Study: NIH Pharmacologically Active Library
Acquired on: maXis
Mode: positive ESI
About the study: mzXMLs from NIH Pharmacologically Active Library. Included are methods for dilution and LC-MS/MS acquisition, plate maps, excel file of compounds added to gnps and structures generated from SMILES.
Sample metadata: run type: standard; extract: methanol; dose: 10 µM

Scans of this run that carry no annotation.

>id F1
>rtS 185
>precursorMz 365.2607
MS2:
73.9094  0.225
89.0341  0.171
130.9797  0.217
134.0949  1.000
134.9062  0.159
135.0949  0.167
145.0826  0.140
147.1082  0.198
148.1099  0.198
154.0860  0.058
157.0899  0.182
159.0141  0.128
160.1027  0.101
160.8692  0.132
167.1084  0.209
174.1249  0.151
176.1319  0.132
190.1299  0.190
201.8877  0.147
211.0301  0.124
216.0237  0.186
222.1661  0.128
278.9074  0.105
299.8830  0.194
324.2220  0.109
341.2193  0.116
350.2365  0.163
$$$$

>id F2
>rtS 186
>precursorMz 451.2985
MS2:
120.0840  0.080
122.0926  0.088
134.0961  1.000
135.0974  0.141
146.0936  0.100
148.0680  0.085
148.1092  0.090
158.0976  0.073
160.1120  0.253
161.1168  0.091
171.0889  0.070
172.1083  0.068
173.1151  0.098
174.1237  0.359
175.1200  0.083
175.1362  0.082
185.1135  0.072
188.1098  0.075
216.1348  0.068
217.0047  0.082
218.0615  0.070
262.1643  0.078
290.1503  0.085
321.1956  0.105
323.2198  0.082
324.2187  0.717
325.2202  0.188
326.2237  0.107
335.2135  0.100
336.2147  0.087
341.2338  0.070
349.2327  0.112
350.2343  0.107
351.2376  0.200
365.2513  0.100
$$$$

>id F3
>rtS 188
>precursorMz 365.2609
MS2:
60.0866  0.063
95.1102  0.089
115.0134  0.055
117.0544  0.051
118.0634  0.124
120.0842  0.067
121.0874  0.051
133.0584  0.064
133.0951  0.045
134.0952  1.000
135.0983  0.137
135.1663  0.043
135.9391  0.049
148.1126  0.076
149.0189  0.046
157.0873  0.045
159.1056  0.048
174.1239  0.095
175.0952  0.063
176.1035  0.051
177.1104  0.076
178.8869  0.067
179.9560  0.079
185.1189  0.069
190.1242  0.130
230.1816  0.043
234.0844  0.049
263.0480  0.055
268.1339  0.079
323.2161  0.048
324.2152  0.358
330.9696  0.052
350.2339  0.045
$$$$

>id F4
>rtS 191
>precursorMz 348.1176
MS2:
114.0997  0.117
120.9672  0.197
121.0299  0.163
122.0312  0.151
142.0659  0.216
144.0824  0.121
154.0565  0.163
156.0715  0.151
167.0777  0.125
182.0530  0.170
183.1531  0.136
184.0503  0.284
185.0624  0.083
186.8837  0.136
202.1114  0.197
204.9509  0.178
209.0458  0.133
211.0662  0.318
211.9740  0.121
212.0812  0.193
221.9914  0.133
228.0972  0.174
236.7325  0.186
241.0762  0.133
254.0635  0.155
270.0837  0.129
277.0826  0.110
298.1796  0.167
303.0948  0.167
303.1319  0.117
306.3772  0.197
330.1007  1.000
331.1071  0.845
331.1478  0.167
332.1234  0.129
348.1184  0.133
$$$$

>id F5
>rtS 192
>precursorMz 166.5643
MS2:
75.9424  0.180
94.0246  0.155
95.0316  0.278
102.8797  0.159
106.0428  0.257
107.0476  0.233
111.0252  0.212
112.0298  0.253
116.0512  0.159
119.0550  0.216
120.0430  0.167
121.0446  0.343
121.0764  0.192
121.9059  0.167
122.0412  1.000
123.0235  0.637
124.0070  0.208
126.0388  0.159
129.9659  0.208
131.0368  0.196
135.0474  0.163
140.0472  0.180
145.0468  0.237
149.0386  0.184
155.0730  0.188
156.0437  0.196
156.0764  0.212
157.0701  0.204
$$$$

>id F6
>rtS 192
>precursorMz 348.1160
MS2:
50.9928  0.143
101.1028  0.133
105.0348  0.162
107.0578  0.130
121.0293  0.234
122.0319  0.120
125.0798  0.143
144.0752  0.156
150.9717  0.146
156.0640  0.136
166.9414  0.143
170.0546  0.091
183.1908  0.143
184.0547  0.380
185.0705  0.172
191.1193  0.117
194.9965  0.107
198.0713  0.094
201.0771  0.136
205.7838  0.224
211.0667  0.175
212.9371  0.114
228.0912  0.331
236.9897  0.123
269.0739  0.146
279.1072  0.123
287.9175  0.104
291.0737  0.162
303.0990  0.221
312.6907  0.140
316.0856  0.127
330.0620  0.127
330.1025  1.000
330.1452  0.094
331.1100  0.734
332.1149  0.247
$$$$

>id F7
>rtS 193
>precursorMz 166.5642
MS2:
71.9125  0.370
95.0300  0.297
97.9083  0.255
104.0416  0.249
105.0427  0.297
107.0288  0.285
108.0316  0.267
111.0398  0.249
116.0425  0.255
121.0109  0.273
121.0462  0.236
121.0766  0.230
122.0405  1.000
122.0641  0.273
123.0278  0.358
123.0468  0.303
126.0499  0.291
129.0763  0.267
135.0464  0.260
136.0343  0.273
139.0464  0.327
141.0570  0.279
143.0449  0.315
143.0687  0.279
154.0613  0.291
157.0420  0.291
157.0750  0.291
$$$$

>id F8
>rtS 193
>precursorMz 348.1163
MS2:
97.9949  0.089
107.0226  0.075
108.9337  0.086
111.0461  0.158
121.0256  0.399
122.0355  0.118
123.0314  0.115
137.1323  0.095
157.0475  0.161
174.9821  0.109
184.0545  0.296
185.0541  0.115
186.0667  0.089
193.0581  0.149
199.0926  0.126
211.0646  0.135
222.2815  0.118
228.0879  0.066
231.0554  0.109
249.7814  0.175
292.0624  0.138
293.9560  0.055
299.8485  0.193
301.8647  0.069
303.0898  0.198
304.0880  0.089
306.7358  0.092
329.7797  0.069
330.0617  0.052
330.0985  1.000
330.6586  0.049
331.1100  0.919
332.1131  0.233
332.8192  0.075
333.1163  0.086
334.3860  0.098
$$$$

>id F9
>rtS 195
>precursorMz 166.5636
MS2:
65.0352  0.359
67.0522  0.283
91.0379  0.303
106.0366  0.338
113.0031  0.324
118.0520  0.766
119.0591  0.338
121.0503  0.448
121.0722  0.276
122.0386  1.000
123.0579  0.234
128.0545  0.359
130.0407  0.262
130.0679  0.331
133.0470  0.538
134.0384  0.255
139.0455  0.317
145.0586  0.497
155.0659  0.490
156.0589  0.276
156.0841  0.317
157.0450  0.255
$$$$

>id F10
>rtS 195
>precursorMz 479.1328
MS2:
107.0515  0.237
122.9585  0.140
159.0769  0.162
165.9757  0.140
181.9723  0.114
183.9673  0.145
207.0876  0.351
208.1028  0.189
264.8364  0.193
270.0135  0.197
271.0251  0.829
272.0255  0.399
273.0320  0.482
274.0280  0.171
274.3228  0.048
277.3375  0.241
280.2787  0.075
282.2380  0.149
289.0396  1.000
290.0499  0.408
291.0348  0.438
292.0397  0.290
299.0460  0.136
335.3622  0.184
345.0167  0.162
412.0395  0.154
416.9995  0.136
424.0482  0.136
427.0249  0.149
435.2073  0.167
435.8802  0.066
436.8656  0.154
437.7647  0.066
459.1367  0.263
475.8029  0.175
476.3109  0.158
$$$$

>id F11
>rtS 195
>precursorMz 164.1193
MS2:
91.0379  0.500
95.0346  0.447
105.0449  0.412
106.0632  0.395
107.0247  0.281
108.0402  0.377
117.0416  0.456
117.0567  0.290
119.0332  0.377
119.0628  0.588
121.0437  0.377
121.0741  0.360
122.0362  1.000
122.9674  0.456
123.0234  0.474
124.9662  0.386
128.0555  0.324
129.1548  0.254
133.0493  0.298
134.0980  0.281
139.0548  0.404
141.8524  0.316
143.0639  0.474
156.0627  0.412
164.1193  0.281
$$$$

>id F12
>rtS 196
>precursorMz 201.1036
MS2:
63.9515  0.116
79.9431  0.089
93.0562  0.106
95.1336  0.142
103.0007  0.101
105.0694  0.160
108.0795  0.096
116.8673  0.094
118.0652  0.243
119.0668  0.101
120.9540  0.025
131.0618  0.073
132.0228  0.043
132.0846  0.089
133.0888  0.261
134.0958  1.000
134.9421  0.111
135.0991  0.205
136.9599  0.046
142.0634  0.096
146.0937  0.180
147.1046  0.073
148.1069  0.111
156.9877  0.132
157.0874  0.190
160.0801  0.127
161.0561  0.160
161.1016  0.119
170.1012  0.127
171.1098  0.076
172.1032  0.129
176.9359  0.096
190.1287  0.177
$$$$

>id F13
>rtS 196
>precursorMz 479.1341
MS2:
138.0101  0.047
152.9714  0.185
159.8688  0.129
192.1001  0.224
207.0807  0.159
208.0992  0.319
218.9062  0.190
261.1152  0.194
269.2045  0.194
270.0313  0.172
270.9283  0.246
271.0279  1.000
271.1281  0.168
272.0330  0.224
272.3059  0.078
273.0248  0.418
274.0392  0.198
289.0380  0.741
290.0356  0.138
290.3000  0.073
291.0317  0.526
291.1789  0.056
292.0354  0.121
293.2339  0.047
293.7965  0.082
299.0356  0.172
309.0305  0.190
312.0469  0.082
331.0245  0.207
331.2165  0.125
343.0862  0.129
365.0375  0.151
366.4230  0.233
412.0398  0.159
476.3183  0.341
476.6676  0.086
$$$$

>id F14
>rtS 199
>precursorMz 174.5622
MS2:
91.0455  0.273
92.0510  0.377
101.0387  0.403
103.0311  0.364
105.0458  0.455
106.0387  0.318
112.0362  0.357
119.0360  0.669
121.0273  0.286
125.0175  0.351
125.9584  0.331
126.0411  0.279
130.0374  0.344
130.0612  0.312
133.0403  0.318
138.9498  0.279
139.0503  0.461
143.0423  1.000
145.0348  0.286
151.0545  0.331
152.0605  0.701
156.0452  0.721
156.0818  0.292
157.0396  0.331
158.0495  0.318
$$$$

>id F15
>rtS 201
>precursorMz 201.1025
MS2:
85.9458  0.126
91.0569  0.141
97.9950  0.175
104.0437  0.172
118.0657  0.135
119.0159  0.102
119.0709  0.219
121.0570  0.145
127.0531  0.135
128.1345  0.141
130.0640  0.126
132.0755  0.157
133.0977  0.129
134.0953  1.000
134.1606  0.148
135.0957  0.169
140.9602  0.083
142.0659  0.132
144.0814  0.126
145.1043  0.157
146.0673  0.163
146.0946  0.123
147.0938  0.111
148.1172  0.126
156.0888  0.175
157.9594  0.157
158.0935  0.246
160.1123  0.234
168.9119  0.141
173.1178  0.259
174.1197  0.105
176.0343  0.185
187.1013  0.098
188.1459  0.194
190.1328  0.157
$$$$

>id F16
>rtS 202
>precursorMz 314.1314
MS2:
107.9450  0.673
117.0459  1.000
128.0916  0.429
144.9484  0.510
166.9129  0.836
167.0659  0.816
177.0736  0.919
181.0713  0.775
195.0940  0.919
211.0862  0.836
217.0401  0.919
233.9080  0.979
239.0192  0.469
242.0628  0.653
252.1399  0.735
253.1332  0.816
254.8842  0.531
260.0579  0.367
297.2006  0.959
311.2069  0.653
$$$$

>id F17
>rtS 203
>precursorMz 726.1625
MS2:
99.1074  0.214
188.9708  0.140
196.9746  0.181
209.0600  0.129
240.8536  0.107
244.0208  0.114
245.1631  0.125
291.0631  0.133
305.9520  0.170
307.7126  0.262
318.2227  0.148
331.1076  0.133
379.9486  0.081
387.9200  0.184
396.0414  0.100
401.4226  0.203
406.4305  0.236
411.6598  0.144
412.0486  1.000
413.0508  0.266
414.0489  0.347
415.0630  0.114
415.7364  0.048
415.9880  0.052
422.0611  0.336
423.0423  0.229
424.0317  0.151
424.0569  0.140
455.7313  0.140
500.4704  0.111
513.9219  0.140
554.1374  0.136
579.1135  0.096
637.6190  0.107
658.1871  0.170
658.3199  0.052
$$$$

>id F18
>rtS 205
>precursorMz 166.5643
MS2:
53.0600  0.078
95.0259  0.195
105.0433  0.420
107.0450  0.078
111.0230  0.081
118.0514  0.142
119.0397  0.118
120.0415  0.100
121.0449  0.075
122.0407  1.000
123.0438  0.198
127.0545  0.104
128.0576  0.120
129.0634  0.141
135.0458  0.196
139.0562  0.112
152.0619  0.077
152.1895  0.077
154.0627  0.135
157.0444  0.120
158.0369  0.118
$$$$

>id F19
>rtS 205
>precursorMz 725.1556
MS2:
149.0580  0.165
217.1545  0.314
270.0901  0.181
291.0667  0.165
292.0795  0.160
325.0512  0.213
331.0932  0.250
331.9811  0.170
336.0150  0.213
341.0981  0.181
394.1544  0.149
399.8849  0.170
406.7560  0.266
412.0485  1.000
412.1689  0.192
413.0520  0.255
414.0428  0.229
415.0742  0.223
415.3065  0.154
422.0465  0.298
423.0448  0.287
424.0483  0.207
433.0386  0.144
441.0065  0.192
441.8889  0.287
450.8963  0.186
471.3979  0.229
490.8550  0.271
493.0888  0.229
550.9281  0.165
567.2155  0.160
591.7404  0.207
615.8306  0.170
662.1045  0.250
685.4244  0.181
725.1641  0.532
$$$$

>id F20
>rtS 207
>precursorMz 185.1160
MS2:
94.9958  0.270
95.0283  0.951
98.9608  0.313
100.0348  0.264
103.0330  0.319
105.9362  0.344
108.0402  0.301
111.0230  0.344
115.0543  0.288
116.0639  0.282
116.9533  0.356
116.9727  0.313
118.9659  0.337
119.9775  0.294
120.0444  0.448
122.0403  1.000
125.0330  0.282
128.0578  0.754
133.0378  0.301
133.1251  0.423
135.0435  0.472
139.0508  0.270
142.0634  0.301
143.0734  0.264
146.0508  0.313
148.0463  0.356
155.0733  0.301
157.0799  0.276
161.8831  0.331
167.0570  0.356
170.0570  0.442
174.0180  0.344
182.0663  0.485
183.0692  0.620
183.0728  0.350
183.0855  0.761
$$$$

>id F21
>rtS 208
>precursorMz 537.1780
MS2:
115.9825  0.226
142.0611  0.188
160.1506  0.194
169.8936  0.226
261.0764  0.161
262.8482  0.231
274.8835  0.091
280.1154  0.210
285.0555  0.177
291.0694  1.000
292.0848  0.204
293.0701  0.237
304.0645  0.220
304.9572  0.247
312.9861  0.371
339.9705  0.156
351.9386  0.306
370.0281  0.226
374.9527  0.247
427.2224  0.145
443.0191  0.161
495.3276  0.108
520.7850  0.124
521.8166  0.258
531.1329  0.167
$$$$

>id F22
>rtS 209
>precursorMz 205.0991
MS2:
70.9369  0.167
84.9815  0.121
89.0022  0.149
96.8731  0.107
110.9538  0.114
115.0818  0.096
117.0524  0.153
118.0625  0.299
131.9977  0.128
133.0907  0.263
134.0960  1.000
135.0998  0.278
135.8858  0.125
143.0806  0.132
144.0808  0.381
146.1129  0.125
148.1021  0.128
156.9652  0.167
157.0900  0.153
159.0945  0.093
162.0225  0.093
186.0410  0.157
192.9340  0.114
$$$$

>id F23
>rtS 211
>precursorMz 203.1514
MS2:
50.9786  0.119
67.0066  0.159
101.9451  0.159
118.0646  0.116
122.0884  0.141
134.0955  1.000
134.9872  0.148
135.1006  0.162
143.9701  0.170
145.1666  0.072
146.0962  0.170
147.1011  0.144
148.1143  0.112
160.0670  0.148
160.1054  0.144
176.1004  0.162
178.9112  0.148
191.1276  0.101
$$$$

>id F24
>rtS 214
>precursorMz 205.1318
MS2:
51.9050  0.142
103.0553  0.173
117.0589  0.215
131.0777  0.096
132.8772  0.119
134.0956  1.000
135.0988  0.161
146.0143  0.181
146.0972  0.154
157.0850  0.150
170.9641  0.231
178.9883  0.200
182.9913  0.158
186.0736  0.161
190.1244  0.131
193.1138  0.146
$$$$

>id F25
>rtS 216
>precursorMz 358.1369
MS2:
137.0485  0.298
178.1214  0.292
183.9917  0.285
184.0754  0.258
192.0725  0.258
198.0629  0.258
202.1057  0.265
203.1994  0.212
209.1038  0.278
210.0830  0.318
210.1118  0.318
211.0939  0.265
221.0641  0.225
223.0810  0.318
226.0726  0.185
226.9143  0.212
237.1031  0.318
237.1245  0.371
237.9651  0.046
238.1060  0.252
250.9468  0.265
252.9118  0.364
290.0728  0.258
293.1112  0.265
303.0834  0.086
317.0984  0.292
319.0685  0.238
329.1297  0.298
330.0909  0.278
358.1324  1.000
$$$$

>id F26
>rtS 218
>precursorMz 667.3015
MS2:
70.0863  0.133
186.0032  0.101
199.9948  0.125
226.0368  0.090
229.1144  0.081
235.1153  0.116
251.0541  0.116
273.1310  0.087
275.1412  0.093
289.0771  0.104
298.0800  0.107
309.2021  0.113
323.1130  0.122
324.1729  0.136
327.0821  0.110
336.0810  0.110
340.2314  0.130
345.1397  1.000
345.9753  0.110
346.1432  0.432
346.2011  0.130
347.1335  0.116
363.1235  0.104
365.0984  0.090
365.1252  0.093
383.0825  0.093
397.9890  0.104
427.2310  0.075
442.0106  0.081
445.0579  0.113
449.1823  0.090
459.0008  0.081
499.0738  0.101
543.1544  0.125
575.2361  0.139
579.2865  0.072
$$$$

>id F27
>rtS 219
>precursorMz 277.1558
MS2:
103.0493  0.402
104.0478  0.286
105.0735  0.375
106.0613  0.295
120.0800  0.366
130.0657  0.295
132.0758  1.000
133.0954  0.322
134.0915  0.384
142.8260  0.527
143.8221  0.295
144.0943  0.536
146.0914  0.447
147.1024  0.946
148.1070  0.295
149.1115  0.661
158.1020  0.268
161.0866  0.402
161.8478  0.428
162.0885  0.464
162.1289  0.688
162.1924  0.098
164.1373  0.411
169.0749  0.384
170.0959  0.393
184.0322  0.393
184.9649  0.322
199.0305  0.428
199.0782  0.089
200.0088  0.438
203.1483  0.196
215.0538  0.384
222.1010  0.357
233.0870  0.259
234.9489  0.402
235.9399  0.277
$$$$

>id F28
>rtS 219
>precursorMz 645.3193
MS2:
102.0546  0.154
102.9544  0.052
118.0481  0.115
119.9819  0.078
126.8266  0.049
145.9134  0.052
146.0438  1.000
147.0463  0.070
148.1071  0.096
150.1278  0.186
150.1682  0.063
151.1299  0.143
162.1273  0.136
162.8343  0.065
164.1296  0.054
172.1138  0.051
174.1250  0.059
175.0639  0.050
176.1056  0.069
183.8972  0.056
188.1100  0.070
190.1135  0.051
191.1275  0.065
206.1493  0.052
209.0457  0.066
219.1501  0.316
234.1731  0.073
277.1500  0.540
278.1594  0.088
309.1320  0.056
323.1571  0.574
323.9972  0.060
324.1588  0.105
325.1664  0.051
471.0049  0.063
560.1182  0.049
$$$$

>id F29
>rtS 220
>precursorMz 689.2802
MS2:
129.9818  0.099
147.0456  0.101
190.0202  0.101
194.9881  0.113
198.9687  0.110
235.0785  0.110
250.0018  0.144
250.8869  0.127
266.1695  0.146
277.1325  0.130
289.0060  0.141
309.1278  0.110
310.1301  0.121
324.1226  0.104
339.0941  0.124
345.1411  0.256
348.1257  0.161
351.7073  0.135
357.1062  0.175
365.9887  0.110
367.1221  1.000
368.1281  0.315
369.1199  0.101
383.0917  0.115
387.1288  0.127
388.3280  0.101
389.1118  0.223
393.2264  0.124
401.0800  0.113
402.0971  0.121
416.0573  0.141
470.1544  0.107
478.3420  0.101
571.1474  0.107
593.6206  0.144
683.2587  0.101
$$$$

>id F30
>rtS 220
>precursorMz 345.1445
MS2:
103.0574  0.165
112.0067  0.177
117.0439  0.177
119.0702  0.202
124.0092  0.181
126.0411  0.173
139.9294  0.218
142.0208  0.198
149.1431  0.173
150.9790  0.132
167.0648  0.161
168.0280  0.271
174.1171  0.123
183.0642  0.144
183.0938  0.198
184.0565  0.202
184.0835  0.132
192.0643  0.156
193.0779  0.123
194.0582  0.177
194.0827  0.457
201.0573  0.161
207.0734  0.119
211.0865  1.000
213.1172  0.198
229.0450  0.144
232.0338  0.181
234.1701  0.136
239.0809  0.152
240.0698  0.136
252.1306  0.206
254.0716  0.128
266.1241  0.140
286.9254  0.128
314.0965  0.193
320.1141  0.218
$$$$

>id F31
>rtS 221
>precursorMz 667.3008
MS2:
51.0667  0.241
146.0455  0.241
162.1214  0.190
171.1334  0.155
217.9296  0.201
219.1477  0.236
242.0352  0.195
243.0767  0.259
272.1089  0.218
274.1582  0.190
286.8951  0.155
301.7612  0.253
323.1272  0.195
323.1737  0.167
325.1662  0.195
345.1407  1.000
346.1410  0.483
347.1164  0.167
347.1460  0.707
365.1341  0.460
377.1530  0.184
381.1176  0.270
385.1888  0.247
389.1129  0.241
401.0840  0.276
407.0734  0.241
434.1620  0.247
451.0698  0.276
487.0769  0.213
487.7690  0.172
504.4147  0.167
514.0442  0.184
548.5997  0.218
568.8571  0.201
594.0814  0.172
596.9666  0.276
$$$$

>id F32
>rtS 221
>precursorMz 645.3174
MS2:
100.0349  0.202
121.8796  0.205
126.8782  0.202
146.0453  1.000
148.0392  0.164
148.1046  0.172
150.1260  0.131
154.0738  0.142
162.1265  0.164
184.0430  0.164
219.1566  0.168
220.1566  0.280
238.0265  0.127
273.1277  0.190
276.7281  0.123
277.1510  0.321
278.1643  0.246
279.1471  0.127
302.0482  0.131
310.0496  0.134
323.1573  0.485
345.1390  0.138
367.1128  0.123
389.1207  0.149
389.1953  0.134
390.0361  0.134
391.1178  0.123
451.0825  0.149
458.1397  0.134
482.0493  0.187
492.0907  0.175
546.1084  0.157
558.1698  0.149
621.3256  0.123
643.2028  0.228
643.2335  0.261
$$$$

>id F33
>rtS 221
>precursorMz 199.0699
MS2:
49.9746  0.395
101.9471  0.377
106.9898  0.412
116.9728  0.421
119.0696  0.412
139.9977  0.351
156.9597  1.000
160.0072  0.351
174.9665  0.386
174.9875  0.316
$$$$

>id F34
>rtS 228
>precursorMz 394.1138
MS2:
130.0634  0.163
134.9502  0.134
137.1253  0.186
165.9783  0.156
166.1348  0.163
173.0053  0.137
184.0540  0.137
185.0569  0.127
186.0655  0.182
198.0732  0.169
203.0121  0.215
208.0971  0.130
210.0744  0.238
210.0973  0.166
211.0938  0.140
213.0880  0.150
222.9590  0.169
223.0823  0.130
225.0980  0.156
226.0905  0.169
231.9549  0.160
234.9961  0.140
237.1056  0.140
273.0826  0.538
274.0625  0.143
286.9051  0.127
303.0971  0.137
317.1089  0.176
322.9804  0.160
330.1029  0.394
331.1119  0.303
332.1131  0.189
344.1161  0.202
346.1305  0.163
377.1064  0.163
394.1126  1.000
$$$$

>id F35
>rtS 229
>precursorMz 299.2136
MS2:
68.9016  0.299
170.0908  0.526
171.0994  0.412
176.9332  0.320
181.0900  0.474
181.8703  0.392
182.0958  0.464
184.1196  0.402
184.9214  0.577
185.1152  0.784
185.1418  0.505
186.1185  0.320
194.9296  0.515
196.1096  0.217
198.1230  1.000
199.9130  0.196
203.0886  0.227
210.1203  0.402
211.1516  0.320
211.9998  0.371
212.1071  0.423
212.1448  0.886
226.1473  0.134
227.1637  0.423
239.1669  0.330
254.1885  0.691
255.1893  0.423
296.8918  0.309
$$$$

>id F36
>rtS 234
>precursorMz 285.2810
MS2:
98.9766  0.367
102.9664  0.400
105.0674  0.489
121.0678  0.344
124.9840  0.355
131.9931  0.400
138.9633  0.500
141.9946  0.500
142.0800  0.344
144.9220  0.544
153.0747  0.556
172.1059  0.367
179.0495  0.533
183.0832  0.378
184.0834  0.544
185.1110  0.422
185.9297  0.567
192.8732  0.522
193.0667  0.489
194.8880  0.400
197.1076  1.000
198.1300  0.367
200.9866  0.500
201.0064  0.578
201.0834  0.422
210.1146  0.355
213.1199  0.344
225.0920  0.522
229.0780  0.355
237.0324  0.411
243.1091  0.600
244.0985  0.533
268.1897  0.400
269.2206  0.355
280.9955  0.344
281.0356  0.400
$$$$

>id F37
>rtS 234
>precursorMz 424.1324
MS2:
63.0111  0.031
64.8860  0.030
79.0239  0.031
93.0678  0.043
95.0864  0.045
98.0653  0.035
108.0805  0.052
110.0953  0.114
132.8291  0.031
134.0043  0.037
136.0210  0.054
138.0891  0.086
139.0455  0.028
148.0633  0.031
150.0375  0.047
151.0264  0.037
154.0861  0.253
163.0287  0.036
166.0846  0.739
177.0473  1.000
178.0480  0.037
184.0934  0.054
191.0589  0.036
196.0316  0.028
201.0064  0.078
203.0623  0.138
205.0785  0.124
208.1017  0.034
208.1318  0.356
209.1414  0.028
220.0870  0.041
222.0564  0.029
251.1731  0.098
277.1983  0.053
291.1957  0.036
382.1598  0.033
$$$$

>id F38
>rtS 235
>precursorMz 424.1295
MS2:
95.0496  0.119
108.0800  0.024
110.0954  0.086
110.9741  0.033
123.0239  0.041
135.0440  0.041
136.0179  0.067
136.0751  0.038
138.0904  0.053
150.0354  0.076
154.0853  0.645
155.0861  0.053
160.0216  0.026
163.0312  0.069
166.0855  0.750
175.0278  0.033
176.0441  0.029
177.0473  1.000
178.0481  0.039
184.0937  0.030
201.0026  0.048
203.0625  0.149
205.0768  0.162
208.1315  0.414
209.1425  0.033
217.0656  0.100
218.0752  0.032
220.0917  0.042
237.0247  0.031
243.0982  0.029
251.1728  0.189
272.1276  0.045
274.1383  0.054
277.1873  0.048
299.0522  0.036
382.1584  0.030
$$$$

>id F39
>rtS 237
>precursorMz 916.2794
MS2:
245.1230  0.500
265.7315  0.511
274.1551  0.398
292.9002  0.580
299.9179  0.375
301.0496  0.375
408.3235  0.386
419.0592  0.511
419.4830  0.443
421.8098  0.591
427.1388  1.000
427.3093  0.386
428.1408  0.591
435.9973  0.466
444.0928  0.727
449.1984  0.398
486.0038  0.591
495.9486  0.443
499.0340  0.398
523.8106  0.557
548.1432  0.409
559.4828  0.432
565.9717  0.409
601.6104  0.568
628.2163  0.477
630.0185  0.432
675.9794  0.500
678.0198  0.523
723.6869  0.580
756.4429  0.500
771.0024  0.386
778.8923  0.398
789.9604  0.636
809.8564  0.386
872.0900  0.523
914.5257  0.636
$$$$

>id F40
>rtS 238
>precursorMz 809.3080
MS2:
99.9136  0.055
107.0486  0.067
111.0231  0.063
127.9251  0.055
130.0408  0.067
133.0633  0.060
135.0438  0.109
149.0557  0.069
151.0378  0.084
164.7959  0.060
167.9691  0.070
179.0471  0.062
181.0661  0.055
184.0755  0.058
186.8347  0.053
193.0681  0.069
197.0894  0.054
204.2534  0.072
209.0343  0.057
211.0680  0.052
212.0754  0.088
216.0213  0.059
224.9041  0.067
242.9156  0.059
242.9557  0.074
243.1005  1.000
244.0992  0.258
245.1053  0.121
334.1099  0.067
340.9918  0.067
389.0345  0.055
389.0659  0.065
395.1906  0.070
403.1516  0.057
425.1150  0.052
488.0988  0.067
$$$$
